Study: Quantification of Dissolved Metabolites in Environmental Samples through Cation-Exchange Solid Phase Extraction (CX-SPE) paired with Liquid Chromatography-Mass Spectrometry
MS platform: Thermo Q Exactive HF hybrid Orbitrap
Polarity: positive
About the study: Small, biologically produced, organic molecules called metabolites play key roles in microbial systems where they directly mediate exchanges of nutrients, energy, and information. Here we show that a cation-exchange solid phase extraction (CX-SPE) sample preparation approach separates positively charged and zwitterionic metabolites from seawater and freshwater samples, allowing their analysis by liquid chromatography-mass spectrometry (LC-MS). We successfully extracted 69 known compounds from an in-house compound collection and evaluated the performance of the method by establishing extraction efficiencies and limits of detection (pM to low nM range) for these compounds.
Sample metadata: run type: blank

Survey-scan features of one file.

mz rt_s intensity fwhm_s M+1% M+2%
247.166 459 1.7e4 5 - -
178.108 460 3.5e4 37 - -
407.050 460 3.0e4 136 - -
369.102 460 2.9e4 40 - -
97.065 460 2.3e4 58 - -
198.149 460 2.2e4 22 - -
381.109 460 2.0e4 23 - -
182.191 460 2.0e4 14 - -
82.945 460 1.9e4 28 - -
314.018 460 1.8e4 31 - -
110.080 460 1.5e4 13 - -
104.107 461 1.9e4 11 - -
153.074 462 2.3e4 61 - -
335.158 462 2.1e4 15 - -
229.199 462 2.0e4 6 - -
154.050 462 1.9e4 9 - -
89.035 462 1.8e4 7 - -
187.144 462 1.5e4 12 - -
227.219 463 2.8e4 15 - -
551.210 463 2.7e4 37 - -
152.071 464 2.6e4 27 - -
279.159 464 2.1e4 13 - -
89.060 464 1.5e4 15 - -
163.050 465 2.7e4 11 - -
103.956 465 1.7e4 5 - -
180.109 465 1.7e4 20 - -
76.076 465 1.3e4 8 - -
126.077 466 4.2e4 8 - -
219.047 467 1.5e4 6 - -
133.063 468 3.7e4 11 - -
176.139 468 3.0e4 43 - -
208.170 468 1.8e4 37 - -
421.173 468 1.8e4 14 - -
138.055 468 1.7e4 8 - -
168.065 468 1.5e4 6 - -
140.082 468 8.0e4 8 - -
164.082 468 2.2e4 7 - -
100.051 468 1.9e4 7 - -
128.071 468 1.9e4 33 - -
150.091 468 1.8e4 17 - -
561.082 468 1.8e4 10 - -
152.118 468 1.6e4 6 - -
114.103 469 7.5e4 6 - -
137.082 469 7.2e4 4 - -
151.098 469 7.1e4 8 - -
123.067 469 6.1e4 7 - -
102.067 469 6.0e4 6 - -
154.097 469 6.0e4 10 - -
113.108 469 5.9e4 7 - -
179.093 469 5.0e4 6 - -
153.113 469 4.3e4 10 - -
130.097 469 4.2e4 6 - -
99.067 469 4.2e4 5 - -
164.093 469 3.7e4 5 - -
202.108 469 2.6e4 30 - -
170.092 469 2.5e4 8 - -
180.113 469 2.4e4 14 - -
117.102 469 2.2e4 6 - -
141.066 469 2.1e4 15 - -
207.124 469 2.1e4 7 - -
176.092 469 2.0e4 10 - -
244.118 469 1.8e4 20 - -
121.029 470 2.4e4 23 - -
244.133 470 1.7e4 22 - -
105.045 471 9.7e4 10 - -
166.059 471 2.4e4 12 - -
124.039 471 2.3e4 33 - -
140.071 471 1.7e4 12 - -
167.118 471 1.7e4 4 - -
126.077 472 3.5e4 5 - -
179.064 472 1.8e4 17 - -
78.956 473 2.2e4 21 - -
135.044 473 1.9e4 26 - -
312.040 473 1.5e4 6 - -
453.190 474 1.9e4 8 - -
189.074 475 2.1e4 7 - -
185.129 475 1.8e4 19 - -
133.072 476 8.7e4 11 - -
550.709 476 5.6e4 69 - -
714.211 476 2.1e4 12 - -
140.057 477 2.2e4 21 - -
430.021 477 2.1e4 6 - -
109.101 477 1.8e4 15 - -
141.034 478 2.9e4 14 - -
580.189 478 2.4e4 22 - -
187.144 478 1.8e4 8 - -
295.058 478 1.8e4 8 - -
179.118 478 1.6e4 14 - -
164.136 478 1.6e4 17 - -
512.503 478 1.5e4 7 - -
88.022 478 1.4e4 8 - -
82.049 478 1.4e4 7 - -
166.108 479 4.6e4 16 - -
427.154 479 2.4e4 25 - -
411.260 479 2.3e4 22 - -
349.994 479 2.1e4 28 - -
170.100 479 2.0e4 36 - -
462.143 479 1.9e4 7 - -
352.260 479 1.5e4 7 - -
126.078 480 3.4e4 61 - -
466.991 480 2.3e4 22 - -
551.709 480 2.0e4 8 - -
372.961 480 1.9e4 13 - -
298.176 480 1.8e4 7 - -
86.097 480 1.6e4 8 - -
140.054 481 4.4e4 15 - -
121.040 481 4.3e4 14 - -
216.066 481 2.9e4 123 - -
448.164 481 2.5e4 22 - -
285.181 481 2.3e4 20 - -
198.185 482 2.0e4 10 - -
112.040 483 2.1e4 17 - -
170.165 483 1.4e4 11 - -
156.102 483 1.3e4 12 - -
67.030 483 2.0e4 28 - -
217.089 483 1.7e4 10 - -
564.259 483 1.4e4 8 - -
224.100 484 3.0e4 176 - -
410.182 484 2.2e4 13 - -
211.867 484 1.4e4 12 - -
496.119 485 3.5e4 7 - -
151.033 485 1.8e4 7 - -
158.096 485 1.7e4 7 - -
198.149 485 1.7e4 11 - -
218.936 485 1.7e4 15 - -
163.086 485 1.4e4 5 - -
547.073 486 4.7e4 8 - -
337.983 486 4.4e4 10 - -
549.071 486 3.7e4 10 - -
335.986 486 3.7e4 8 - -
447.691 486 3.0e4 6 - -
497.119 486 3.0e4 11 - -
136.076 486 1.6e4 8 - -
126.895 487 3.0e4 9 - -
124.897 487 2.2e4 9 - -
354.051 487 2.1e4 13 - -
233.915 487 1.7e4 18 - -
111.081 487 1.4e4 8 - -
379.172 488 2.0e4 14 - -
318.300 488 1.7e4 23 - -
121.076 489 1.1e5 4 - -
239.149 489 1.0e5 5 - -
137.107 489 1.0e5 5 - -
217.108 489 9.3e4 7 - -
120.056 489 9.0e4 7 - -
252.145 489 8.7e4 4 - -
262.142 489 8.6e4 7 - -
279.158 489 7.9e4 7 - -
381.110 489 7.1e4 6 - -
173.092 489 6.3e4 7 - -
226.108 489 6.0e4 4 - -
297.159 489 5.4e4 7 - -
130.061 489 5.3e4 6 - -
289.176 489 5.3e4 5 - -
298.176 490 2.3e4 9 - -
602.661 490 2.0e4 8 - -
106.053 491 5.7e4 13 - -
162.112 491 2.7e4 25 - -
315.300 491 2.5e4 34 - -
229.199 491 2.1e4 26 - -
103.956 491 2.0e4 21 - -
616.264 491 2.0e4 41 - -
100.040 491 1.7e4 7 - -
150.091 491 1.4e4 7 - -
166.086 492 1.9e4 17 - -
108.081 492 1.8e4 7 - -
456.156 493 2.5e4 9 - -
257.165 493 1.8e4 8 - -
272.152 493 1.6e4 18 - -
578.274 494 9.4e4 111 - -
218.936 494 2.3e4 12 - -
336.147 494 2.2e4 9 - -
154.086 494 2.2e4 24 - -
152.071 494 1.8e4 15 - -
132.066 494 1.5e4 10 - -
178.058 495 3.2e4 256 - -
91.042 495 2.2e4 62 - -
523.231 495 2.1e4 8 - -
89.060 495 1.6e4 11 - -
138.055 496 4.1e4 28 - -
133.063 496 3.3e4 26 - -
410.374 496 1.5e4 15 - -
77.039 497 1.6e4 7 - -
243.134 497 1.6e4 12 - -
105.045 497 8.8e4 6 - -
120.081 497 2.1e4 23 - -
506.039 497 2.0e4 11 - -
144.081 497 1.3e4 10 - -
176.139 498 2.0e4 10 - -
198.185 498 1.9e4 9 - -
229.072 498 1.4e4 7 - -
136.021 499 5.4e4 9 - -
580.190 499 2.2e4 7 - -
189.074 499 2.0e4 11 - -
151.032 499 1.5e4 7 - -
312.041 499 1.5e4 9 - -
658.249 499 1.3e4 9 - -
236.081 500 5.4e4 91 - -
351.991 500 2.3e4 22 - -
195.113 500 1.8e4 6 - -
86.097 500 1.7e4 15 - -
297.159 500 1.5e4 7 - -
170.129 500 1.4e4 8 - -
214.126 501 4.9e4 136 - -
212.899 501 2.6e4 20 - -
131.126 501 2.4e4 98 - -
247.166 501 1.8e4 10 - -
298.176 501 1.8e4 6 - -
163.086 501 1.7e4 17 - -
579.277 502 2.8e4 89 - -
371.229 502 1.8e4 18 - -
156.102 502 1.8e4 12 - -
352.260 502 1.7e4 7 - -
189.019 502 1.6e4 19 - -
135.067 503 1.2e4 7 - -
138.969 504 2.7e4 92 - -
217.089 504 2.4e4 27 - -
252.025 504 1.8e4 4 - -
281.150 504 1.6e4 8 - -
104.107 504 1.4e4 8 - -
461.139 505 1.0e5 166 22 -
105.045 505 9.7e4 12 - -
318.300 505 2.0e4 5 - -
108.045 505 1.6e4 8 - -
233.915 505 1.6e4 7 - -
212.164 505 1.6e4 7 - -
372.961 505 1.6e4 8 - -
134.118 505 1.6e4 13 - -
194.128 505 1.5e4 11 - -
132.056 506 2.0e4 8 - -
141.102 506 1.5e4 10 - -
127.050 507 3.7e4 19 - -
133.063 507 3.3e4 14 - -
193.002 507 2.8e4 23 - -
76.076 507 2.1e4 37 - -
164.107 507 1.9e4 16 - -
233.112 507 1.8e4 7 - -
106.053 508 6.8e4 14 - -
579.688 508 4.0e4 28 - -
551.210 508 3.5e4 71 - -
279.159 508 2.0e4 25 - -
220.133 508 1.5e4 16 - -
158.096 508 1.5e4 23 - -
180.113 508 1.5e4 6 - -
170.096 508 1.3e4 4 - -
160.097 509 6.4e4 321 - -
317.171 509 2.4e4 127 - -
121.076 509 2.1e4 19 - -
211.867 509 1.9e4 44 - -
149.060 509 1.7e4 9 - -
84.081 510 2.3e4 124 - -
85.040 510 1.8e4 55 - -
113.046 510 1.7e4 9 - -
422.203 510 1.6e4 9 - -
212.323 510 1.5e4 28 - -
680.994 510 1.5e4 17 - -
170.027 511 2.2e4 116 - -
158.118 511 1.9e4 24 - -
381.110 512 2.0e4 12 - -
189.074 512 1.9e4 9 - -
68.462 512 1.4e4 15 - -
475.143 512 4.4e4 27 40 -
429.198 512 2.3e4 17 - -
169.097 512 1.9e4 17 - -
115.123 512 1.7e4 15 - -
208.170 512 1.6e4 10 - -
107.086 512 1.6e4 7 - -
289.176 512 1.6e4 7 - -
234.185 512 1.5e4 10 - -
421.173 512 1.5e4 9 - -
161.096 512 1.5e4 16 - -
344.228 512 1.4e4 10 - -
98.097 512 1.4e4 22 - -
222.113 513 4.8e4 17 - -
613.245 513 4.2e4 36 - -
524.216 513 4.2e4 95 - -
379.592 513 2.5e4 12 - -
148.112 513 2.3e4 93 - -
580.190 513 2.1e4 14 - -
226.211 513 2.1e4 58 - -
281.150 513 1.9e4 11 - -
153.102 513 1.6e4 16 - -
105.045 514 9.5e4 12 - -
106.053 514 5.7e4 8 - -
136.971 514 2.8e4 109 - -
142.123 514 2.4e4 118 - -
430.022 514 2.4e4 28 - -
100.040 514 2.0e4 43 - -
312.041 514 1.8e4 6 - -
372.961 514 1.8e4 24 - -
448.193 514 1.5e4 8 - -
105.034 514 1.4e4 14 - -
590.063 515 3.1e4 80 - -
411.261 515 2.0e4 46 - -
252.025 515 1.9e4 21 - -
434.039 515 1.8e4 12 - -
154.086 515 1.7e4 6 - -
178.986 515 1.5e4 15 - -
103.956 516 1.6e4 6 - -
175.108 516 1.5e4 8 - -
243.134 517 1.8e4 13 - -
148.097 518 3.2e4 164 - -
313.143 518 2.5e4 89 - -
88.022 518 2.1e4 7 - -
164.136 518 1.8e4 26 - -
536.166 518 1.8e4 7 - -
212.164 518 1.7e4 13 - -
233.112 518 1.7e4 29 - -
512.504 518 1.6e4 8 - -
214.180 518 1.4e4 18 - -
209.129 518 1.4e4 9 - -
551.709 519 2.0e4 9 - -
137.071 519 1.4e4 6 - -
154.097 520 1.9e4 8 - -
113.035 521 7.1e4 9 - -
397.398 521 1.7e4 25 - -
184.108 521 1.7e4 16 - -
523.231 521 1.5e4 21 - -
106.053 522 6.0e4 15 - -
395.053 522 4.1e4 9 - -
606.140 522 3.0e4 8 - -
379.172 522 2.4e4 32 - -
382.201 522 2.3e4 12 - -
162.113 522 2.2e4 20 - -
456.156 522 2.0e4 11 - -
158.118 522 1.9e4 52 - -
202.108 522 1.7e4 8 - -
280.121 522 1.4e4 16 - -
183.965 523 5.3e4 9 - -
155.054 523 5.3e4 12 - -
256.107 523 3.1e4 6 - -
358.162 523 2.0e4 8 - -
67.030 523 1.9e4 30 - -
525.653 523 1.9e4 6 - -
131.163 523 1.8e4 22 - -
113.046 523 1.5e4 8 - -
251.985 523 1.4e4 7 - -
467.147 524 5.5e4 51 - -
299.160 524 3.6e4 150 - -
226.108 524 2.4e4 26 - -
137.082 524 2.3e4 17 - -
177.036 524 2.3e4 10 - -
229.199 524 2.2e4 79 - -
101.108 524 1.9e4 17 - -
155.082 524 1.9e4 22 - -
400.888 524 1.8e4 16 - -
421.049 524 1.8e4 26 - -
297.160 524 1.8e4 18 - -
141.102 524 1.7e4 8 - -
448.164 525 2.9e4 50 - -
77.039 525 1.8e4 8 - -
82.053 525 1.5e4 14 - -
152.057 526 3.2e4 14 - -
76.076 526 1.6e4 6 - -
164.093 526 1.6e4 21 - -
236.149 526 4.7e4 15 - -
272.152 526 2.3e4 38 - -
154.050 526 2.0e4 10 - -
316.188 526 1.6e4 14 - -
245.150 526 1.3e4 5 - -
143.154 527 2.8e4 88 - -
144.102 528 5.5e4 229 - -
427.155 528 2.4e4 64 - -
89.108 528 2.1e4 21 - -
469.704 528 1.8e4 12 - -
422.202 528 1.8e4 13 - -
406.056 528 1.7e4 20 - -
202.180 528 1.5e4 17 - -
105.045 529 9.4e4 10 - -
369.102 529 3.3e4 52 - -
261.121 529 2.7e4 83 - -
154.134 529 1.8e4 8 - -
381.110 529 1.7e4 13 - -
256.264 529 1.5e4 10 - -
133.064 530 3.5e4 27 - -
521.216 530 3.2e4 56 - -
170.096 530 2.0e4 24 - -
244.118 530 1.6e4 12 - -
341.087 530 1.5e4 8 - -
189.019 531 1.6e4 15 - -
336.147 531 1.6e4 8 - -
212.323 531 1.4e4 8 - -
136.076 532 3.1e4 30 - -
153.066 532 1.7e4 15 - -
580.687 533 2.6e4 59 - -
124.039 533 2.5e4 73 - -
198.149 533 2.0e4 59 - -
150.091 533 1.8e4 14 - -
335.158 533 1.5e4 8 - -
108.081 533 1.5e4 14 - -
340.619 534 2.9e4 8 - -
140.034 534 2.5e4 8 - -
429.198 534 2.3e4 18 - -
128.071 534 1.7e4 60 - -
182.081 535 6.3e4 11 - -
170.117 535 2.4e4 76 - -
177.113 535 1.5e4 8 - -
154.086 535 1.4e4 19 - -
126.055 535 1.3e4 8 - -
140.071 536 1.7e4 10 - -
